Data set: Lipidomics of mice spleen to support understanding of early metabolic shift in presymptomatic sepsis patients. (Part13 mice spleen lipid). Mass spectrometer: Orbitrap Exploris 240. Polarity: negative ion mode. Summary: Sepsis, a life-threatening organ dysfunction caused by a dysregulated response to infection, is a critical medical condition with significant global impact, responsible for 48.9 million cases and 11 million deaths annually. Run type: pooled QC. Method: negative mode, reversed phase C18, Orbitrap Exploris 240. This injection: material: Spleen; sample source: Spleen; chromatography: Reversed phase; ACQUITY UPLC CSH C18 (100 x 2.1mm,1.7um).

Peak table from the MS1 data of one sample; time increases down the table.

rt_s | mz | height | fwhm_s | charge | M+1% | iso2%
358 | 905.113 | 4.7e5 | 9 | 1 | 69 | 50
358 | 916.008 | 3.1e5 | 7 | 1 | 67 | -
358 | 873.565 | 3.1e5 | 3 | - | - | -
359 | 888.061 | 2.5e6 | 7 | 1 | 77 | 55
359 | 671.099 | 1.4e6 | 6 | 1 | 61 | 48
359 | 815.140 | 7.7e5 | 7 | 1 | 75 | -
359 | 802.122 | 7.6e5 | 7 | - | - | -
359 | 653.087 | 6.0e5 | 5 | 1 | 55 | 36
359 | 905.977 | 5.7e5 | 7 | 1 | 80 | 79
359 | 866.008 | 5.5e5 | 7 | 1 | 86 | -
359 | 876.039 | 5.3e5 | 8 | - | - | -
359 | 833.034 | 4.6e5 | 6 | 1 | 74 | 93
359 | 826.063 | 3.2e5 | 7 | - | - | -
359 | 901.037 | 2.8e5 | 7 | 1 | 86 | 57
360 | 800.544 | 2.1e6 | 11 | 1 | 44 | 13
360 | 831.112 | 7.9e5 | 8 | 1 | 68 | 80
360 | 903.980 | 4.4e5 | 7 | 1 | 70 | -
360 | 938.044 | 3.2e5 | 6 | 1 | 70 | -
360 | 744.227 | 3.0e5 | 6 | - | - | -
360 | 891.011 | 6.4e5 | 7 | 1 | 69 | -
360 | 928.015 | 4.3e5 | 7 | 1 | 65 | 92
360 | 674.097 | 3.0e5 | 7 | - | - | -
360 | 909.090 | 2.9e5 | 6 | 1 | 76 | 57
362 | 877.039 | 3.8e5 | 7 | - | - | -
363 | 1088.016 | 3.7e5 | 5 | 1 | 92 | 95
363 | 1079.984 | 3.2e5 | 6 | - | - | -
364 | 854.042 | 2.4e6 | 3 | 1 | 68 | -
364 | 846.011 | 1.0e6 | 3 | 1 | 56 | 57
364 | 844.013 | 8.3e5 | 3 | 1 | 58 | -
364 | 1069.097 | 4.4e5 | 4 | 1 | 77 | 69
364 | 856.040 | 2.8e6 | 3 | 1 | 58 | 48
364 | 864.069 | 2.1e6 | 3 | 1 | 70 | 86
364 | 874.100 | 8.5e5 | 4 | 1 | 65 | 45
364 | 817.150 | 7.0e5 | 4 | 1 | 73 | 59
364 | 880.119 | 4.4e5 | 3 | - | - | -
365 | 746.168 | 2.8e6 | 3 | 1 | 57 | 60
366 | 786.507 | 1.7e6 | 8 | 1 | 58 | -
366 | 669.119 | 5.9e5 | 3 | 1 | 57 | -
366 | 976.134 | 2.1e6 | 14 | 1 | 77 | 66
366 | 773.206 | 1.5e6 | 5 | 1 | 62 | 45
366 | 730.288 | 5.0e5 | 3 | - | - | -
366 | 828.563 | 3.8e5 | 4 | - | - | -
367 | 684.172 | 2.0e6 | 5 | - | - | -
367 | 730.263 | 1.5e6 | 4 | - | - | -
367 | 685.172 | 1.5e6 | 5 | 1 | 55 | -
367 | 730.093 | 1.4e6 | 5 | - | - | -
367 | 639.126 | 1.2e6 | 6 | 1 | 59 | -
367 | 567.087 | 8.3e5 | 3 | - | - | -
367 | 874.179 | 6.5e5 | 8 | - | - | -
367 | 667.140 | 6.0e5 | 3 | - | - | -
368 | 683.172 | 2.8e6 | 5 | - | - | -
368 | 951.177 | 2.2e6 | 13 | - | - | -
368 | 1018.086 | 1.1e6 | 7 | - | - | -
368 | 713.145 | 1.0e6 | 6 | 1 | 66 | 52
368 | 1016.086 | 7.2e5 | 12 | - | - | -
368 | 963.066 | 4.6e5 | 4 | - | - | -
368 | 994.048 | 1.0e6 | 12 | - | - | -
369 | 945.203 | 1.3e6 | 8 | 1 | 95 | -
369 | 912.195 | 9.1e5 | 7 | - | - | -
369 | 913.191 | 8.9e5 | 6 | - | - | -
369 | 227.494 | 4.5e5 | 18 | - | - | -
370 | 298.046 | 2.8e6 | 7 | - | - | -
370 | 299.044 | 1.9e6 | 5 | 1 | 24 | -
370 | 902.216 | 1.8e6 | 5 | - | - | -
370 | 201.071 | 9.2e5 | 7 | - | - | -
370 | 952.174 | 9.1e5 | 11 | - | - | -
370 | 923.108 | 6.1e5 | 7 | - | - | -
370 | 507.121 | 4.3e5 | 11 | - | - | -
370 | 931.134 | 1.4e6 | 8 | 1 | 68 | -
370 | 878.306 | 1.3e6 | 7 | - | - | -
370 | 655.158 | 1.2e6 | 6 | - | - | -
370 | 317.072 | 1.2e6 | 4 | - | - | -
370 | 219.557 | 8.8e5 | 7 | - | - | -
370 | 656.160 | 8.6e5 | 6 | - | - | -
370 | 803.198 | 8.6e5 | 13 | - | - | -
370 | 219.307 | 8.1e5 | 7 | - | - | -
370 | 857.203 | 7.9e5 | 6 | 1 | 64 | -
370 | 581.140 | 7.3e5 | 9 | - | - | -
370 | 1017.083 | 7.3e5 | 8 | - | - | -
370 | 736.494 | 7.1e5 | 6 | - | - | -
370 | 219.807 | 6.4e5 | 6 | - | - | -
371 | 203.074 | 1.1e6 | 7 | - | - | -
371 | 243.053 | 1.0e6 | 7 | - | - | -
371 | 911.196 | 9.1e5 | 7 | - | - | -
371 | 992.048 | 6.8e5 | 10 | - | - | -
371 | 219.801 | 4.8e5 | 4 | - | - | -
372 | 995.048 | 8.4e5 | 14 | 1 | 100 | 71
372 | 944.157 | 6.4e5 | 7 | - | - | -
372 | 850.113 | 3.6e5 | 3 | - | - | -
373 | 863.162 | 1.5e6 | 4 | - | - | -
373 | 864.164 | 1.5e6 | 5 | 1 | 67 | 40
373 | 1007.147 | 4.6e5 | 4 | 1 | 84 | -
373 | 288.936 | 4.5e5 | 18 | - | - | -
374 | 979.134 | 7.2e5 | 14 | - | - | -
374 | 804.196 | 6.0e5 | 12 | 1 | 79 | -
374 | 310.931 | 2.8e5 | 3 | - | - | -
375 | 823.550 | 9.8e5 | 6 | - | - | -
376 | 971.100 | 6.2e5 | 18 | - | - | -
376 | 801.547 | 4.4e5 | 5 | - | - | -
377 | 755.175 | 1.2e6 | 8 | - | - | -
